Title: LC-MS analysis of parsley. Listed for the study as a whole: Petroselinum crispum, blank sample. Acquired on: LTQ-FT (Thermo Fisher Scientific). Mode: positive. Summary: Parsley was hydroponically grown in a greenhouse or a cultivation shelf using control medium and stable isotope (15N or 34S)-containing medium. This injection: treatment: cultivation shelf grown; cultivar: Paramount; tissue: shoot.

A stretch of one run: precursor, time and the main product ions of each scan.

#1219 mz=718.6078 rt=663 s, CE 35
421.0921 5
439.0420 19
474.9049 28
544.7823 40
548.7430 5
550.6097 18
632.5380 10
633.5960 22
634.6052 100
676.0613 8
700.3557 7

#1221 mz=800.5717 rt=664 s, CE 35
549.0224 5
626.6225 4
627.5676 8
632.6851 57
714.1917 8
716.0056 100
716.7019 69
740.9451 7

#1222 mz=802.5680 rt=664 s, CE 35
634.5705 4
715.6702 5
716.4362 6
717.8507 14
718.7313 100
756.9318 13
785.3272 8

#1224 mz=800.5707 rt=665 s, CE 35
464.5477 8
630.6390 5
632.5795 41
639.1916 8
702.9068 9
710.5654 5
713.8483 9
715.7151 61
716.5391 100
736.7316 7
739.6962 4
740.7017 6
744.4247 4
763.9650 5
777.7867 7

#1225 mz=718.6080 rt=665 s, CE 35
212.8879 5
421.0792 13
438.9489 76
474.9756 100
528.5880 4
550.5656 7
556.9017 12
632.2050 6
634.4442 58
676.0275 5
701.0999 5

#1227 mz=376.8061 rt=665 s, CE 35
213.0844 6
214.8154 12
256.9912 8
290.7594 18
292.8033 100
315.0164 8
315.9299 22
316.8675 60
339.7677 5
341.0233 7
358.0226 10
359.0856 58

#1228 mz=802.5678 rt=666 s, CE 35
632.4602 9
634.3754 17
634.9959 4
716.1434 6
718.1740 23
718.9062 100
756.9899 13

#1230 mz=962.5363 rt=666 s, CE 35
290.6856 7
542.4108 13
623.8734 15
626.0981 22
665.3001 6
672.8194 9
708.1422 24
709.9721 100
783.3168 10
791.8284 5
793.8170 54
794.7458 5
795.3486 13
825.2022 8
852.0406 12
875.7240 11
876.8071 40
877.7200 44
878.6198 48
902.6375 6
915.6956 17
917.0749 31

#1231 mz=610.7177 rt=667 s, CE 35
442.7020 9
524.1691 6
524.8977 7
525.9941 34
526.7356 100
550.9453 5

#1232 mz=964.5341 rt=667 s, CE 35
592.2155 6
626.0772 6
709.8365 9
712.1367 32
793.9338 11
795.5612 9
796.5302 35
848.6252 4
879.5864 100
880.6901 59
883.0573 10
917.8672 11
922.1219 6
941.5280 19

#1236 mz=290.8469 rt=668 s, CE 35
206.8011 100

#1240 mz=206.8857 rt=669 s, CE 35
122.8623 100

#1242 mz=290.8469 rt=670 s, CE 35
206.8401 100

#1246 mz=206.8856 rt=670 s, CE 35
122.8377 100

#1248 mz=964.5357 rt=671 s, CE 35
375.0357 7
376.7487 6
542.2999 18
543.5218 10
544.4290 5
709.8685 15
710.8046 31
711.7125 23
794.1489 30
795.8676 14
796.4780 41
833.7950 18
838.8857 9
857.5854 9
874.1667 8
877.5129 4
879.7427 46
880.5293 100
881.9451 8
917.6517 10
922.3945 15
940.5256 31

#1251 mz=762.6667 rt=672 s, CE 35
510.7054 17
542.5643 18
558.8490 6
593.9313 8
594.6046 13
626.5408 9
676.5950 6
678.4254 100
680.9439 13
716.9831 5
719.9581 15
720.6421 7
732.9451 4

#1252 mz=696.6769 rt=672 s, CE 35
444.4145 7
526.6105 32
528.0118 12
528.6432 81
542.4448 11
544.4763 84
589.6589 7
590.7952 10
610.4034 29
611.0732 6
612.0900 19
612.6981 100
628.6523 6
650.6109 23
677.7427 5

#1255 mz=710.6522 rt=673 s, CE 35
338.9595 13
528.7155 6
530.9698 4
542.0293 17
542.8104 46
544.6707 9
548.5427 8
566.6910 4
580.1258 4
590.8240 5
604.4563 19
624.2720 20
625.9101 84
626.6887 100
644.3889 6
646.5843 4
664.5746 11
667.8404 10
687.2465 4
693.0294 4

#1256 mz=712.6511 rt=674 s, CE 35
460.5485 11
542.7526 15
544.6718 73
582.9617 10
606.6149 4
626.7192 8
628.6457 100
652.7311 4
666.0422 8
666.7525 7
670.5966 7
689.6077 4

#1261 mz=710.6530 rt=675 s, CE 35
374.8053 6
458.7618 25
542.5923 100
544.5937 4
604.6387 13
624.4445 10
625.8674 36
626.6399 52
646.6008 10
664.5225 19
668.6297 5
687.4260 8

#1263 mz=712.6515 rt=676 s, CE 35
542.6050 7
544.3480 21
544.9977 9
628.5926 100
666.7412 26
670.8016 8
688.9430 4
689.7421 7

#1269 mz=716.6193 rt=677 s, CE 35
586.5756 5
632.4699 58
670.5945 100
674.7240 6
693.4579 6
698.5734 40
707.6438 4

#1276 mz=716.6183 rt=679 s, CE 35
632.5722 59
670.5834 100
674.5004 13
693.3864 8
698.5877 55

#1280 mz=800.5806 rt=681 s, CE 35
630.2966 9
632.5316 23
682.6108 22
692.7927 7
703.0203 6
714.5911 9
715.7054 9
716.6013 100
744.6726 6
754.3705 18
758.5902 53
777.7726 16

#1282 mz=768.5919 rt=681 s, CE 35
600.2018 4
682.7186 11
684.0656 25
684.6960 100
721.8646 8
722.7108 14
725.6899 9
726.5230 18
745.0548 6
745.7364 7

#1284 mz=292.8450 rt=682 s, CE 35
206.8350 34
208.7392 100

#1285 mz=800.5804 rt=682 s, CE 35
630.6610 5
632.5983 18
714.6656 19
715.8320 10
716.5448 100
717.2329 7
754.5240 32
757.7376 10
758.4436 7
777.6920 10

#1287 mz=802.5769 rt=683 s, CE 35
632.7044 5
634.6467 5
695.6105 5
718.5638 100
756.4935 12
760.5344 20
779.8174 6

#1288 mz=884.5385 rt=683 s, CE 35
716.6310 15
757.6380 5
798.6400 5
799.8254 26
800.4681 100
838.4592 17
841.8609 15
842.6097 26
861.4959 5

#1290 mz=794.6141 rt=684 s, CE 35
458.4807 25
542.0792 20
542.6852 97
625.6907 7
626.3955 42
708.5815 9
709.7565 13
710.5247 100
748.4120 11

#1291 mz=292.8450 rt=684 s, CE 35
206.8655 35
208.7707 100

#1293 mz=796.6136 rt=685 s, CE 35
541.8718 7
544.6440 18
626.4863 18
628.4163 15
711.4660 10
712.5544 100
750.6476 15

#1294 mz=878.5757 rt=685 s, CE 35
542.5974 52
626.3570 25
710.3052 66
792.5108 5
794.2715 100
832.3405 7
836.3326 5

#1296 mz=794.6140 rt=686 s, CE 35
458.7073 22
542.6516 100
625.6428 6
626.5175 33
664.5878 11
708.1104 31
709.9815 44
710.6959 88
748.6347 34

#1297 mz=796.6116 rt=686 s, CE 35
459.0004 4
542.6521 25
544.8149 45
626.3672 10
628.3159 27
712.4031 100
750.5945 11

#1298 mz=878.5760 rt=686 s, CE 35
458.5403 14
542.0132 8
542.6530 44
626.5258 20
710.4686 57
794.3995 100

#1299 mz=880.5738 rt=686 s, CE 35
460.8795 5
542.5967 6
544.3115 14
544.9370 4
628.5106 11
711.9844 13
712.5934 28
794.4462 6
795.5275 15
796.4630 100
834.5012 8

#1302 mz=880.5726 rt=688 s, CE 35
458.3456 9
542.6223 8
544.6758 39
626.5909 10
628.3615 22
636.7961 4
710.4377 9
711.8563 5
712.4827 37
794.2540 10
796.3249 100
797.0636 8
834.6616 6

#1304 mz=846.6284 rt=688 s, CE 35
290.9048 5
374.8207 5
458.5452 7
510.7194 14
524.9850 4
542.4697 40
594.1523 6
594.8954 5
600.7341 4
626.3987 5
676.5847 8
677.8796 8
678.6409 53
693.5862 5
710.0386 7
762.3895 100

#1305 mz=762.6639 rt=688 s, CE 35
374.7557 6
458.6526 6
510.7661 27
524.5537 5
542.5656 26
543.5993 12
572.0279 6
594.4583 29
595.0866 12
626.4046 21
633.1419 6
676.7488 5
678.4722 100

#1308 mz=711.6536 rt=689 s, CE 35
458.2634 8
542.5389 100
543.3517 19
626.1066 24
626.7805 36
627.8458 6

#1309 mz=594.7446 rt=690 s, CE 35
253.0895 14
290.7261 15
381.0937 38
415.0692 5
425.8160 5
483.1494 5
509.7386 100
510.6671 81
535.1995 10

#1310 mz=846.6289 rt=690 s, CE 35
510.7512 17
526.5991 4
542.5222 28
592.7360 9
594.5590 8
624.6519 7
626.4677 31
676.8696 9
678.4974 79
687.2926 6
710.5739 17
762.2408 100
762.8713 15
803.8602 5

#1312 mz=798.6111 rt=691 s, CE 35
426.4695 5
460.9183 7
532.8066 6
544.5657 19
546.5298 52
627.7283 9
629.9789 16
630.8638 23
700.7498 8
712.7096 8
713.4351 12
714.4634 100
752.6165 7

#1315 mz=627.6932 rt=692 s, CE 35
542.5397 100

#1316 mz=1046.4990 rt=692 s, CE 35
536.3185 7
542.2468 18
543.0121 12
624.5371 15
794.5953 69
877.7668 22
878.4690 100
920.3761 9
961.9396 77
963.0376 6
1003.6917 16

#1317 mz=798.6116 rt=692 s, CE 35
462.8822 15
544.4995 100
545.3254 8
546.2904 21
546.9371 16
629.6231 11
630.7585 37
653.9929 26
688.1227 33
713.9246 75
714.6802 5
751.9943 12
782.0622 49

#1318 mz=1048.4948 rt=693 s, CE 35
374.7545 20
460.7420 26
545.5442 23
710.6175 40
711.4855 10
719.4318 12
736.3018 7
796.3331 27
880.2173 60
921.6036 45
961.4935 12
962.2014 21
964.0179 100
964.6990 8
968.7611 10
969.4312 11
1006.3169 30

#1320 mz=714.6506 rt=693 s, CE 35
292.9784 31
460.8829 15
462.6774 22
544.4545 59
545.4633 28
546.4487 67
547.0819 18
627.8670 11
628.9522 6
629.8793 100
630.8666 81
647.4578 11
667.7438 17

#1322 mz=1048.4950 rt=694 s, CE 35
331.9739 12
373.8671 13
460.6757 13
461.6975 13
542.5339 69
544.7185 15
547.6083 14
796.3291 35
877.6569 11
878.3228 28
880.2720 47
881.6399 14
963.9955 100
964.6826 56
1004.8173 36
1005.8417 50

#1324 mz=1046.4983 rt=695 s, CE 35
542.3417 25
626.5664 30
628.7078 7
710.8723 32
794.5720 66
875.6548 5
878.2993 86
919.9012 31
962.1562 100
1004.1320 54

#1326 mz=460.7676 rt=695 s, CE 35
206.8977 13
208.8976 11
290.7730 56
292.0729 16
292.8009 100
375.9496 7

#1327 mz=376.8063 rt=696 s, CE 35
290.8493 20
292.7787 100

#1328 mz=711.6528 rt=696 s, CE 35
458.7498 9
542.5405 100
543.5873 12
624.5721 5
626.4681 50
627.6318 5

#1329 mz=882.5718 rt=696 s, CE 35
458.4099 8
460.9143 13
462.7724 6
542.8918 9
543.9400 18
544.5422 41
546.5282 53
628.5850 27
629.7293 26
630.7088 21
712.5231 28
713.4937 11
714.5356 74
795.7242 9
796.8242 24
797.6828 61
798.4730 100
808.0251 25

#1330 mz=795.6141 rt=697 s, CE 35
458.8068 15
542.0225 19
542.8005 48
543.5519 62
624.6180 5
626.5829 56
627.4529 41
709.5905 27
710.7311 86
711.7700 100
754.9459 7
778.2485 4

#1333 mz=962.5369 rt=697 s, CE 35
458.6792 6
542.4195 26
626.2570 24
709.7927 6
710.4910 48
794.4077 58
878.2935 100

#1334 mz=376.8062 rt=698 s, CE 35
208.9928 5
290.7233 18
292.8391 100

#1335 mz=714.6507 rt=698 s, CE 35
463.1248 4
470.0981 6
542.6865 8
544.4444 47
545.2701 19
546.1456 29
577.6859 5
585.6303 8
627.9244 10
629.8815 100
630.6126 23
655.0654 6
667.5592 7
668.3669 7

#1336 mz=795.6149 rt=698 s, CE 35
252.8887 12
291.9244 28
458.4485 15
541.8134 37
542.7972 41
543.4880 21
627.4283 100
708.7945 6
710.5698 42
711.3702 74
723.0540 11
749.0103 16

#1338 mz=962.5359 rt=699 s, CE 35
542.8187 10
626.6392 17
710.4666 29
730.6532 16
793.8214 67
794.7144 11
876.6901 18
877.8261 100
878.7812 32
920.4946 5

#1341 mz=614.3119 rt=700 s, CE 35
403.6686 6
421.8693 14
437.5079 16
443.8672 12
446.0621 12
467.8714 9
470.8807 4
471.8609 6
483.7947 7
511.7023 11
527.3723 5
528.6454 17
529.8286 100
530.8588 22
536.3394 10
540.9280 8
548.1208 16
559.3538 10
566.8081 14
571.0425 5
585.0788 5

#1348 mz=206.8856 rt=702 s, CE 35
96.9462 100
151.0701 24
163.0285 56
189.1886 19
